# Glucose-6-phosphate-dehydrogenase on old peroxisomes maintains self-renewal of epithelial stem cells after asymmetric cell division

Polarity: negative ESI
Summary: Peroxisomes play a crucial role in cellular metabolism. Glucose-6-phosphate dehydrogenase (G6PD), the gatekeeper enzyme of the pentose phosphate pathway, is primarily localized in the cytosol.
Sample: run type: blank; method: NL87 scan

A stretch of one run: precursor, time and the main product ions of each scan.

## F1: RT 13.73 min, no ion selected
{"mzs": [770.0000, 776.5000, 793.4000, 812.7000, 843.6000, 852.6000, 855.3000, 862.8000, 882.2000, 908.0000], "intensities": [593, 593, 592, 593, 1000, 592, 593, 673, 593, 592]}

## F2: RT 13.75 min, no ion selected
{"mzs": [709.5000, 735.3000, 780.4000, 787.9000, 815.0000, 867.9000, 882.4000, 896.4000, 902.8000, 908.3000], "intensities": [998, 998, 997, 995, 1000, 996, 997, 997, 997, 999]}

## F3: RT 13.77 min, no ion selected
{"mzs": [710.9000, 714.6000, 723.7000, 731.2000, 744.2000, 753.3000, 803.4000, 825.4000, 842.3000, 859.0000], "intensities": [994, 997, 996, 994, 997, 996, 993, 1000, 1000, 995]}

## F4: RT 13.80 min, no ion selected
{"mzs": [745.7000, 774.2000, 784.6000, 797.5000, 803.9000, 818.0000, 856.6000, 877.1000, 890.0000, 915.7000], "intensities": [994, 993, 996, 995, 994, 995, 1000, 996, 995, 994]}

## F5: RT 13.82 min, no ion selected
{"mzs": [717.7000, 749.8000, 753.5000, 754.8000, 802.7000, 815.5000, 851.5000, 887.7000, 900.6000, 904.5000], "intensities": [607, 606, 1000, 675, 606, 607, 607, 607, 607, 608]}

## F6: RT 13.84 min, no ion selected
{"mzs": [718.3000, 728.8000, 734.9000, 758.3000, 807.1000, 814.6000, 843.2000, 880.2000, 906.1000, 912.4000], "intensities": [999, 998, 996, 1000, 998, 997, 997, 995, 994, 994]}

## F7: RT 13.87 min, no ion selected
{"mzs": [710.0000, 716.4000, 733.1000, 739.5000, 784.6000, 816.7000, 821.8000, 837.6000, 851.3000, 861.7000], "intensities": [682, 683, 685, 684, 697, 1000, 681, 765, 682, 682]}

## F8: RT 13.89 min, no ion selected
{"mzs": [711.6000, 731.1000, 753.0000, 761.7000, 791.4000, 836.5000, 842.9000, 850.4000, 876.3000, 905.9000], "intensities": [631, 631, 1000, 631, 630, 628, 631, 631, 629, 630]}

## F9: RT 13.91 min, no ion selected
{"mzs": [727.4000, 762.2000, 769.9000, 785.5000, 808.6000, 821.6000, 844.9000, 874.4000, 887.2000, 893.7000], "intensities": [985, 984, 984, 987, 986, 985, 985, 986, 1000, 987]}

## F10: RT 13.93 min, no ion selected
{"mzs": [701.4000, 715.3000, 728.2000, 770.6000, 783.5000, 837.2000, 859.2000, 865.8000, 872.2000, 878.7000], "intensities": [995, 1000, 992, 995, 995, 991, 995, 995, 993, 997]}

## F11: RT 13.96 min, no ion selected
{"mzs": [713.4000, 715.9000, 732.5000, 739.0000, 755.5000, 762.1000, 772.5000, 785.2000, 805.7000, 851.9000], "intensities": [1000, 998, 995, 996, 996, 999, 994, 998, 998, 997]}

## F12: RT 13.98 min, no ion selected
{"mzs": [741.1000, 743.7000, 754.1000, 766.8000, 787.3000, 809.4000, 816.1000, 825.9000, 905.5000, 918.4000], "intensities": [813, 812, 1000, 813, 812, 812, 872, 820, 814, 813]}
